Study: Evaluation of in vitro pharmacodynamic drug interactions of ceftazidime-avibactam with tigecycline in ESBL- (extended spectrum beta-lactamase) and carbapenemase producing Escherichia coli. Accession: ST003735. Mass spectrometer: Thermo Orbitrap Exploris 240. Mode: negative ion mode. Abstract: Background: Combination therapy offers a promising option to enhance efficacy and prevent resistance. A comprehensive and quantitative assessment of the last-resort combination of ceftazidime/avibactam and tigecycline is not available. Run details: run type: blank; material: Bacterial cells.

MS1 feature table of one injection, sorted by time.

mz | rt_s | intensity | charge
156.991 | 641 | 6.0e5 | -
136.863 | 642 | 7.0e4 | -
116.929 | 643 | 2.5e5 | -
65.015 | 645 | 1.7e5 | -
61.995 | 646 | 2.8e4 | -
89.024 | 648 | 3.3e5 | -
116.929 | 648 | 2.8e5 | -
61.018 | 648 | 1.9e6 | -
146.966 | 649 | 1.4e6 | -
73.030 | 650 | 4.1e5 | -
61.018 | 650 | 1.9e6 | -
60.016 | 650 | 3.0e4 | -
180.840 | 653 | 2.6e4 | -
131.035 | 653 | 2.9e5 | -
146.966 | 655 | 1.5e6 | -
156.991 | 655 | 5.6e5 | -
117.929 | 655 | 4.2e4 | -
132.868 | 657 | 2.5e5 | -
156.991 | 658 | 5.9e5 | -
83.025 | 659 | 3.2e5 | -
91.030 | 659 | 6.7e4 | -
131.035 | 660 | 2.7e5 | 1
166.984 | 661 | 5.2e4 | -
155.002 | 662 | 4.6e5 | -
116.929 | 662 | 4.0e5 | -
136.892 | 662 | 2.0e5 | -
61.018 | 663 | 1.9e6 | -
158.939 | 663 | 2.6e5 | -
131.035 | 664 | 2.5e5 | -
132.868 | 664 | 2.4e5 | -
156.991 | 665 | 5.4e5 | -
179.038 | 665 | 1.3e5 | -
87.045 | 666 | 2.6e4 | -
155.002 | 667 | 4.2e5 | -
136.892 | 667 | 1.9e5 | -
136.863 | 667 | 7.5e4 | -
60.020 | 668 | 3.6e4 | -
73.030 | 668 | 4.0e5 | -
146.966 | 669 | 1.6e6 | -
116.929 | 669 | 4.4e5 | -
83.025 | 669 | 3.5e5 | -
106.041 | 669 | 8.0e4 | -
61.018 | 670 | 1.9e6 | -
135.895 | 671 | 9.5e4 | -
73.030 | 672 | 3.7e5 | -
146.966 | 673 | 1.5e6 | -
328.059 | 676 | 4.2e4 | -
161.914 | 676 | 3.5e4 | -
306.077 | 677 | 3.4e5 | 1
136.892 | 677 | 2.3e5 | -
73.030 | 678 | 4.1e5 | -
155.002 | 678 | 4.5e5 | -
61.021 | 678 | 5.6e4 | -
132.900 | 678 | 4.5e4 | -
134.895 | 679 | 8.1e5 | -
132.868 | 679 | 2.6e5 | -
136.863 | 679 | 7.3e4 | -
136.892 | 680 | 2.8e5 | -
60.019 | 682 | 8.6e4 | -
60.020 | 682 | 5.0e4 | -
134.895 | 683 | 8.1e5 | -
61.995 | 683 | 3.2e4 | -
158.939 | 684 | 3.0e5 | -
61.021 | 684 | 4.7e4 | -
91.030 | 685 | 7.0e4 | 1
156.991 | 687 | 5.3e5 | -
155.002 | 687 | 5.0e5 | -
116.929 | 687 | 4.8e5 | -
146.966 | 687 | 1.5e6 | -
179.038 | 687 | 1.3e5 | -
132.868 | 688 | 2.3e5 | -
159.066 | 688 | 2.9e4 | -
132.868 | 689 | 2.3e5 | -
61.982 | 689 | 3.7e4 | -
146.966 | 692 | 1.6e6 | -
158.939 | 692 | 2.8e5 | -
159.939 | 692 | 4.1e4 | -
137.892 | 693 | 3.6e4 | -
61.018 | 694 | 1.9e6 | -
150.023 | 694 | 3.2e4 | -
61.995 | 694 | 4.0e4 | -
61.018 | 695 | 1.9e6 | -
146.966 | 695 | 1.5e6 | -
132.868 | 696 | 2.2e5 | -
89.024 | 697 | 2.9e5 | -
146.966 | 698 | 1.5e6 | -
116.929 | 699 | 4.9e5 | -
114.934 | 700 | 2.8e4 | -
61.995 | 701 | 4.1e4 | -
146.966 | 703 | 1.6e6 | -
106.041 | 703 | 7.6e4 | -
194.906 | 704 | 8.4e5 | -
116.929 | 704 | 4.9e5 | -
156.991 | 704 | 4.7e5 | -
103.004 | 704 | 4.0e4 | -
61.018 | 705 | 1.9e6 | -
179.038 | 707 | 1.3e5 | -
304.979 | 707 | 3.2e4 | -
180.840 | 707 | 2.7e4 | -
117.019 | 707 | 2.0e5 | -
134.866 | 708 | 7.5e4 | -
73.030 | 709 | 4.2e5 | -
180.840 | 710 | 2.7e4 | -
116.929 | 711 | 4.7e5 | -
116.973 | 711 | 8.3e4 | -
83.025 | 712 | 3.7e5 | -
61.989 | 712 | 4.4e4 | -
146.966 | 713 | 1.5e6 | -
65.015 | 713 | 1.6e5 | 1
156.991 | 714 | 4.8e5 | -
145.051 | 715 | 1.4e5 | -
61.021 | 715 | 5.8e4 | -
179.038 | 715 | 1.4e5 | -
89.025 | 717 | 2.9e5 | -
61.020 | 717 | 5.3e4 | -
61.982 | 717 | 4.7e4 | -
156.991 | 719 | 4.8e5 | -
146.966 | 722 | 1.5e6 | -
61.982 | 722 | 4.2e4 | -
155.002 | 722 | 5.0e5 | -
73.030 | 722 | 4.5e5 | -
61.021 | 723 | 6.2e4 | -
117.019 | 725 | 6.9e5 | -
146.966 | 725 | 1.5e6 | -
182.922 | 725 | 2.7e4 | -
156.991 | 726 | 4.7e5 | -
146.966 | 729 | 1.5e6 | -
118.023 | 729 | 3.6e4 | -
155.002 | 729 | 5.2e5 | -
65.015 | 730 | 1.6e5 | -
156.991 | 730 | 4.5e5 | -
182.922 | 730 | 2.8e4 | -
83.025 | 732 | 3.6e5 | -
89.025 | 735 | 3.0e5 | -
116.973 | 735 | 8.7e4 | -
119.017 | 736 | 1.9e5 | -
156.991 | 737 | 4.4e5 | -
141.017 | 738 | 1.9e6 | -
61.021 | 739 | 5.6e4 | -
89.024 | 740 | 2.9e5 | -
161.046 | 741 | 2.9e4 | -
180.840 | 742 | 2.9e4 | -
155.002 | 743 | 5.1e5 | -
156.991 | 743 | 4.7e5 | -
61.021 | 743 | 4.1e4 | -
83.025 | 744 | 3.6e5 | -
382.551 | 744 | 1.4e5 | -
182.922 | 744 | 2.6e4 | -
73.030 | 744 | 4.5e5 | -
106.041 | 744 | 9.7e4 | -
146.966 | 747 | 1.2e6 | -
155.002 | 747 | 5.4e5 | -
116.929 | 747 | 4.1e5 | -
383.053 | 747 | 3.3e4 | -
83.025 | 747 | 3.9e5 | -
65.015 | 747 | 1.7e5 | -
89.024 | 748 | 2.9e5 | -
173.958 | 749 | 2.9e4 | -
61.018 | 750 | 1.8e6 | -
61.982 | 751 | 4.3e4 | -
146.966 | 753 | 1.2e6 | -
156.991 | 753 | 4.5e5 | -
141.017 | 753 | 1.8e6 | -
61.018 | 755 | 1.9e6 | -
141.017 | 757 | 1.8e6 | -
83.025 | 758 | 3.7e5 | -
61.018 | 758 | 1.9e6 | -
182.922 | 759 | 3.0e4 | -
61.982 | 760 | 4.3e4 | -
146.966 | 761 | 1.2e6 | -
61.018 | 762 | 1.9e6 | -
83.025 | 762 | 3.5e5 | -
179.038 | 762 | 1.3e5 | -
61.018 | 766 | 1.9e6 | -
89.025 | 767 | 2.7e5 | -
119.017 | 768 | 1.7e5 | -
73.030 | 768 | 4.4e5 | -
61.982 | 768 | 4.3e4 | -
61.018 | 770 | 1.8e6 | -
73.030 | 771 | 4.4e5 | -
61.018 | 773 | 1.9e6 | -
119.017 | 773 | 1.7e5 | -
156.991 | 773 | 4.1e5 | -
136.863 | 773 | 5.1e4 | -
182.922 | 774 | 3.0e4 | -
171.068 | 774 | 2.7e4 | -
155.002 | 775 | 5.4e5 | -
83.025 | 775 | 3.8e5 | -
106.041 | 775 | 1.1e5 | -
61.018 | 775 | 5.8e4 | -
141.015 | 775 | 3.4e4 | -
65.015 | 775 | 1.6e5 | -
89.024 | 778 | 3.1e5 | -
60.020 | 778 | 4.5e4 | -
141.017 | 780 | 1.8e6 | -
83.025 | 781 | 3.3e5 | -
89.024 | 783 | 3.1e5 | -
61.989 | 783 | 1.5e5 | -
61.982 | 783 | 4.5e4 | -
61.018 | 784 | 1.9e6 | -
